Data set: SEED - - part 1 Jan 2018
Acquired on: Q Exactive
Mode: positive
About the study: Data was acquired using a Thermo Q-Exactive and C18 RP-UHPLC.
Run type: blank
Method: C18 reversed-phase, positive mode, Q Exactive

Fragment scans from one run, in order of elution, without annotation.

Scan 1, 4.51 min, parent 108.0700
[56.0499,14]; [66.0341,321]; [67.0293,67]; [67.0376,33]; [67.0419,210]; [68.0497,99]; [69.0450,7]; [80.0496,71]; [81.0574,111]; [82.0527,15]; [82.0651,9]; [93.0447,109]; [108.0681,1000]

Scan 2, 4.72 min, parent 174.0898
[52.0186,35]; [65.0263,345]; [68.0372,45]; [83.0603,45]; [91.0290,233]; [92.0368,866]; [93.0448,85]; [94.0524,75]; [96.0315,47]; [106.0525,89]; [110.0474,27]; [111.0552,140]; [132.0555,293]; [133.0633,928]; [134.0716,199]; [135.0789,33]; [146.0713,28]; [147.0787,49]; [150.0658,36]; [159.0665,31]; [165.0531,41]; [174.0899,1000]

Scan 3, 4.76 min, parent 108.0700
[56.0499,14]; [66.0341,320]; [67.0293,63]; [67.0376,33]; [67.0419,222]; [68.0497,106]; [69.0449,7]; [80.0495,75]; [81.0574,104]; [82.0527,12]; [82.0651,9]; [93.0447,111]; [108.0681,1000]

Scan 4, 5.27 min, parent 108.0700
[56.0499,14]; [66.0341,329]; [67.0293,83]; [67.0376,32]; [67.0419,218]; [68.0497,94]; [69.0450,6]; [80.0495,72]; [81.0574,104]; [82.0527,15]; [82.0653,9]; [93.0446,105]; [108.0681,1000]

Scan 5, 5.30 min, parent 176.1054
[54.0342,28]; [67.0419,23]; [68.0497,49]; [82.0526,397]; [83.0606,39]; [86.0237,36]; [93.0448,91]; [94.0525,229]; [95.0603,228]; [96.0683,27]; [97.0762,21]; [107.0603,18]; [108.0681,101]; [109.0395,28]; [120.0555,64]; [134.0712,536]; [135.0789,1000]; [136.0868,43]; [148.0867,30]; [153.0896,71]; [161.0821,88]; [176.1055,639]

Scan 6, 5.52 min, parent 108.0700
[56.0499,12]; [66.0341,321]; [67.0294,73]; [67.0376,30]; [67.0419,208]; [68.0497,90]; [69.0450,7]; [80.0495,65]; [81.0574,102]; [82.0527,14]; [82.0653,9]; [93.0446,107]; [108.0681,1000]

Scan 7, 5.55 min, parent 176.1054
[54.0343,28]; [66.0342,18]; [67.0419,28]; [68.0497,55]; [82.0526,368]; [83.0603,41]; [86.0237,31]; [93.0447,86]; [94.0525,202]; [95.0603,228]; [96.0682,27]; [97.0761,22]; [108.0681,84]; [109.0395,27]; [120.0556,54]; [134.0712,506]; [135.0789,1000]; [136.0860,46]; [148.0869,26]; [153.0896,67]; [161.0820,78]; [176.1055,651]

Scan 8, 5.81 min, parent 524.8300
[122.9957,18]; [142.9939,22]; [158.9638,22]; [184.8889,1000]; [185.8893,35]; [252.8761,771]; [253.8778,21]; [320.8637,402]; [388.8516,91]; [397.7406,24]

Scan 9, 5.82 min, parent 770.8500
[90.9766,435]; [158.9641,493]; [226.9515,1000]; [227.9549,14]; [294.9377,49]; [362.9265,185]; [430.9149,60]

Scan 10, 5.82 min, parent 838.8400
[90.9765,396]; [158.9641,500]; [226.9515,1000]; [227.9544,12]; [294.9377,63]; [362.9263,230]; [430.9153,110]; [741.7092,10]

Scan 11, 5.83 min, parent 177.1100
[82.0528,55]; [94.0525,28]; [95.0604,96]; [109.0760,27]; [118.0862,47]; [119.0493,67]; [119.0601,32]; [134.0711,84]; [135.0678,51]; [135.0788,88]; [135.0915,52]; [136.0871,134]; [137.0713,22]; [137.0822,29]; [137.0944,39]; [137.1067,26]; [148.0868,31]; [150.1026,45]; [159.0915,30]; [160.0868,77]; [175.0977,30]; [177.1135,1000]

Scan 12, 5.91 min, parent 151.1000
[69.9934,17]; [78.9989,72]; [83.0606,12]; [87.0040,151]; [88.0042,1000]; [97.0095,739]; [106.0148,48]; [109.0761,19]; [110.0200,15]; [110.0712,43]; [111.0201,286]; [111.0789,18]; [113.9635,34]; [115.9639,222]; [116.9720,29]; [120.0252,18]; [124.0872,15]; [131.9740,22]; [133.9745,151]; [134.0710,24]; [138.9799,113]; [151.0979,34]

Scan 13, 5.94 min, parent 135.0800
[68.0499,19]; [81.9952,34]; [90.0006,96]; [91.0005,1000]; [93.0446,126]; [94.0525,98]; [95.0603,57]; [96.0681,22]; [99.0058,84]; [100.0057,908]; [102.0105,43]; [103.0104,41]; [108.0682,13]; [109.0111,68]; [109.0761,34]; [114.0163,43]; [119.9569,48]; [121.9566,227]; [122.9645,57]; [135.0787,116]

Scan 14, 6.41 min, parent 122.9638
[56.9652,372]; [61.0075,10]; [70.0127,157]; [79.0179,1000]; [88.0231,490]; [97.0282,11]

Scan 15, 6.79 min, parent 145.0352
[56.9652,46]; [62.9294,116]; [67.9352,16]; [78.9970,14]; [84.9597,901]; [85.9455,15]; [85.9632,28]; [97.0076,71]; [99.0438,40]; [102.9702,276]; [103.9555,63]; [116.0016,14]; [116.9719,27]; [118.9677,32]; [120.9807,149]; [121.9660,578]; [122.0191,1000]; [126.9717,30]; [134.0123,26]; [138.9913,22]; [140.9511,14]; [145.0347,25]

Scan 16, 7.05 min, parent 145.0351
[56.9652,56]; [62.9294,23]; [71.0493,20]; [81.0339,13]; [84.9597,1000]; [85.0284,13]; [85.9631,23]; [97.0075,76]; [99.0439,53]; [102.9702,300]; [103.9558,29]; [104.0081,14]; [116.9726,23]; [118.9674,27]; [120.9807,188]; [121.9661,144]; [122.0191,825]; [126.9720,18]; [134.0120,23]; [138.9918,23]; [140.9511,12]; [145.0353,15]

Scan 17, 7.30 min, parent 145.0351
[56.9652,36]; [62.9294,15]; [71.0493,14]; [78.9970,13]; [84.9597,1000]; [85.0283,14]; [85.9631,23]; [97.0075,69]; [99.0438,43]; [102.9701,292]; [103.9556,17]; [104.0082,16]; [116.9715,20]; [118.9673,15]; [120.9807,181]; [121.9660,87]; [122.0191,890]; [134.0122,20]; [135.0076,17]; [138.9912,24]; [145.0349,15]

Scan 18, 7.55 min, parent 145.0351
[56.9652,42]; [78.9971,13]; [84.9597,1000]; [85.0284,15]; [85.9631,26]; [97.0075,79]; [99.0439,39]; [102.9702,296]; [104.0084,17]; [120.9807,170]; [121.9660,73]; [122.0191,876]; [134.0122,16]; [135.0075,14]; [138.9913,28]; [140.0287,12]

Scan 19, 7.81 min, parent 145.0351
[56.9652,41]; [84.9597,1000]; [85.0284,17]; [85.9632,26]; [97.0077,64]; [99.0440,43]; [102.9702,300]; [104.0086,13]; [116.9716,13]; [120.9808,174]; [121.9662,51]; [122.0191,812]; [127.0392,15]; [134.0122,15]; [135.0074,13]; [138.9912,24]; [145.0354,13]

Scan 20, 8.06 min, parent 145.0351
[56.9652,51]; [84.9598,1000]; [85.0286,13]; [85.9632,27]; [97.0076,84]; [99.0439,28]; [102.9702,286]; [104.0086,20]; [116.0011,12]; [120.9808,178]; [121.9663,52]; [122.0192,928]; [134.0127,21]; [135.0079,16]; [138.9915,22]; [145.0355,17]

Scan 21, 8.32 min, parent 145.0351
[56.9652,46]; [71.0493,16]; [84.9597,1000]; [85.0286,15]; [85.9631,23]; [97.0076,87]; [99.0440,40]; [102.9702,290]; [104.0085,14]; [120.9808,176]; [121.9662,40]; [122.0191,828]; [134.0124,19]; [135.0074,16]; [138.9915,24]; [145.0354,22]

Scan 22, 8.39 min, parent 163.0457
[55.9349,14]; [80.9452,143]; [84.9597,385]; [98.9556,45]; [102.9701,102]; [105.0336,96]; [115.9699,25]; [116.9661,547]; [116.9971,14]; [117.0550,13]; [117.9660,27]; [119.9752,13]; [120.9806,49]; [134.0126,10]; [135.0078,14]; [138.0345,11]; [138.9861,37]; [139.9821,1000]; [140.0298,142]; [140.9824,52]; [143.9965,17]; [163.0459,85]

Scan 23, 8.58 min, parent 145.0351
[56.9652,35]; [84.9597,1000]; [85.9632,24]; [97.0076,81]; [99.0439,39]; [102.9702,296]; [104.0086,23]; [116.0018,12]; [120.9808,157]; [121.9660,35]; [122.0191,877]; [138.9911,17]; [145.0355,15]

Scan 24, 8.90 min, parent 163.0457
[55.9349,13]; [56.9652,11]; [80.9451,126]; [84.9598,352]; [90.9477,11]; [98.9557,37]; [102.9703,95]; [105.0334,94]; [115.9700,33]; [116.0017,12]; [116.9660,512]; [117.9660,14]; [120.9807,64]; [132.0806,11]; [134.0123,16]; [135.0075,17]; [138.9859,37]; [139.9821,1000]; [140.0299,125]; [140.9823,48]; [143.9971,10]; [163.0458,70]

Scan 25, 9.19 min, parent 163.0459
[55.9349,13]; [80.9452,127]; [84.9598,406]; [90.9480,10]; [98.9557,36]; [102.9702,85]; [105.0335,66]; [115.9702,25]; [116.9661,525]; [116.9971,14]; [117.0547,12]; [117.9658,30]; [120.9808,47]; [134.0127,10]; [135.0078,33]; [138.9864,40]; [139.9822,1000]; [140.0299,152]; [140.9820,43]; [143.9973,36]; [163.0457,64]

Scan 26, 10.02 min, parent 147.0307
[64.9276,96]; [84.9596,94]; [88.9525,91]; [90.0292,19]; [97.0075,82]; [104.0936,20]; [107.9530,21]; [109.0514,26]; [113.9256,21]; [121.9672,22]; [122.0190,103]; [123.0225,37]; [123.9643,591]; [124.0148,1000]; [142.0250,171]; [147.0312,38]

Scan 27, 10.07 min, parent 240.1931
[61.9620,66]; [89.0597,123]; [89.9689,88]; [129.0345,80]; [158.1539,76]; [190.9771,64]; [232.0118,88]; [240.1931,1000]

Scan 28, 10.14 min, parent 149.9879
[51.9404,103]; [67.9352,568]; [68.9429,53]; [85.9453,41]; [86.0063,128]; [87.0040,1000]; [95.0312,34]; [96.0092,116]; [99.0032,117]; [105.0335,227]; [113.9638,264]; [118.9430,60]; [122.0191,412]; [126.9718,582]; [128.0189,122]; [131.9741,197]; [132.1022,34]; [140.0296,51]; [140.9508,247]; [141.9593,35]; [144.9827,410]; [146.9738,62]

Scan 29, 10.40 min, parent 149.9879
[51.9404,23]; [67.9351,273]; [68.9430,26]; [77.9989,65]; [86.0064,173]; [87.0040,1000]; [91.0541,20]; [96.0092,171]; [98.0137,27]; [105.0334,78]; [109.0759,59]; [110.0200,73]; [110.0835,70]; [111.9681,27]; [113.9637,252]; [126.9719,255]; [131.9743,161]; [132.1012,19]; [133.0759,23]; [140.9510,94]; [144.9825,180]; [146.9744,23]

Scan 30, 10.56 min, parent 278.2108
[52.9155,50]; [57.0703,236]; [134.9170,53]; [149.0233,1000]; [163.1115,77]; [219.1743,421]; [226.7926,54]

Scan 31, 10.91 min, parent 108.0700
[56.9772,15]; [66.0342,116]; [67.0418,186]; [68.0498,109]; [80.0497,71]; [81.0446,19]; [81.0575,112]; [86.0065,104]; [93.0448,81]; [108.0682,1000]

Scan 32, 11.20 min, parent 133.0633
[50.9919,26]; [58.0457,25]; [62.9295,54]; [64.9276,126]; [86.0964,192]; [88.0040,67]; [89.0020,946]; [90.0007,203]; [97.0097,49]; [98.0072,1000]; [99.0058,154]; [101.0116,39]; [115.9637,42]; [117.9593,271]; [118.9675,55]; [119.9572,53]; [121.9658,45]; [123.9637,44]

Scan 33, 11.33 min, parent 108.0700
[66.0341,222]; [67.0419,288]; [68.0497,111]; [80.0497,78]; [81.0451,16]; [81.0576,109]; [86.0065,21]; [93.0447,100]; [108.0682,1000]

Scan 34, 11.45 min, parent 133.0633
[64.9276,75]; [65.0265,261]; [86.0964,130]; [89.0019,1000]; [90.0007,121]; [93.0447,80]; [97.0095,96]; [98.0072,872]; [99.0058,92]; [101.0102,56]; [112.0180,64]; [117.9594,278]; [118.9676,88]; [123.9644,94]; [133.0635,403]

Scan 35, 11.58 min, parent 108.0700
[66.0342,193]; [67.0294,72]; [67.0420,178]; [68.0498,100]; [79.1022,10]; [80.0496,66]; [81.0574,105]; [93.0447,87]; [108.0682,1000]

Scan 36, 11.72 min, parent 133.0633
[62.9295,55]; [73.0047,57]; [75.9243,50]; [86.0964,75]; [89.0019,1000]; [90.0004,92]; [98.0071,664]; [99.0060,128]; [107.0124,86]; [117.9595,272]; [118.9670,70]; [120.9648,63]; [133.0634,380]

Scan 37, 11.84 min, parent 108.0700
[61.9805,9]; [66.0342,171]; [67.0294,65]; [67.0419,244]; [68.0463,12]; [68.0497,93]; [80.0495,71]; [81.0572,107]; [93.0447,96]; [108.0681,1000]

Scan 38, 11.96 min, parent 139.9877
[56.0500,16]; [57.0452,49]; [57.9352,17]; [58.0292,98]; [71.0606,22]; [95.0604,22]; [97.0633,67]; [97.0760,16]; [98.0712,1000]; [98.0965,18]; [99.0552,359]; [99.0913,13]; [116.9719,162]; [122.0712,619]; [124.0505,13]; [139.9880,17]
